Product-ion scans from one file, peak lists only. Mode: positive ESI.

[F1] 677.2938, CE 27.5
strong (>30%): 677.293
weak (<5%): 57.071 67.055 71.086 81.071 89.060 91.055 95.086 133.086 145.102 151.910 159.081 191.048 256.263

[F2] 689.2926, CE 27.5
strong (>30%): 689.287
weak (<5%): 55.055 61.029 67.055 73.029 79.055 81.071 85.029 91.055 93.070 95.086 107.086 121.102 491.259

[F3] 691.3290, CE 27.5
strong (>30%): 691.320
weak (<5%): 55.055 67.055 69.034 81.070 85.029 93.070 97.028 105.070 485.164 529.330 573.213 632.222 659.217

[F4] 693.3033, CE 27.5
strong (>30%): 365.136 693.303
weak (<5%): 366.139

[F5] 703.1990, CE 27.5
strong (>30%): 703.194
weak (<5%): 81.070 109.102 116.986 118.059 122.035 131.049 137.059 151.039 161.059 163.039 167.070 271.058 541.296

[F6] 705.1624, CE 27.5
strong (>30%): 705.163
weak (<5%): 94.930 248.896 371.013 373.012

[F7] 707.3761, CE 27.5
strong (>30%): 707.376
weak (<5%): 67.055 69.100 77.956 87.045 93.070 105.071 301.235 435.320 667.688

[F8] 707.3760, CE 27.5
strong (>30%): 707.376
weak (<5%): 53.941 65.899 73.918 81.070 87.045 91.054 314.942 343.284 346.865 429.149

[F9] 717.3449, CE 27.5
strong (>30%): 717.344
weak (<5%): 51.910 74.103 91.097 170.997

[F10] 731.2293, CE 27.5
strong (>30%): 731.231
weak (<5%): 70.066 71.050 81.071 85.029 85.065 91.055 93.071 109.102 137.060 145.087 357.114

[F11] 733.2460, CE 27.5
strong (>30%): 733.245
weak (<5%): 69.065 69.069 137.060

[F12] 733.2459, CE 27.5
strong (>30%): 733.246
weak (<5%): 70.066 85.029 91.055 100.898 103.054 125.021 131.049 137.060 164.972 177.056 422.123 637.242

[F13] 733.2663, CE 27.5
strong (>30%): 733.260
medium (5-30%): 137.060
weak (<5%): 81.034 81.070 85.029 91.054 93.071 107.049 121.101 175.037 213.073 357.116 443.186 487.212

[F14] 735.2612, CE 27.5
strong (>30%): 735.261
weak (<5%): 103.055 107.086 131.049 137.060 197.012 205.050 271.060 404.115 419.139 483.273 605.187

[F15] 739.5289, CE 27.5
strong (>30%): 739.529
medium (5-30%): 87.079 159.948 306.278

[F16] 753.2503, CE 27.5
strong (>30%): 753.250
weak (<5%): 91.055 109.102 112.080 138.146 237.747 351.961 389.954 457.389

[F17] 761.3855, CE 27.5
strong (>30%): 761.386
weak (<5%): 61.029 67.055 79.055 81.071 83.050 85.029 93.071 97.029 265.108 346.722 369.226 535.265 656.085

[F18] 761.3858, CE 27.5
strong (>30%): 761.386
weak (<5%): 59.925 61.029 67.055 79.055 81.070 93.070 95.086 105.070 107.086 109.102 145.099 260.790 461.665

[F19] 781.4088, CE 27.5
strong (>30%): 781.417
weak (<5%): 61.029 67.055 70.066 73.029 79.055 81.071 85.029 91.055 97.029 104.107 243.085 519.288 763.420

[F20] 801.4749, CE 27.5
strong (>30%): 801.473
medium (5-30%): 61.029 81.070 93.071 134.097 244.133 404.689 523.255
weak (<5%): 66.059 69.034 73.035 85.029 91.055 151.198

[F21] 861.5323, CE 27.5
strong (>30%): 861.535
medium (5-30%): 85.029 93.070 583.304
weak (<5%): 61.029 67.055 79.055 91.039 121.102 243.084 295.056 423.786 519.287 705.174

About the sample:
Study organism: Clematis chinensis
Acquired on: Q Exactive
Dataset: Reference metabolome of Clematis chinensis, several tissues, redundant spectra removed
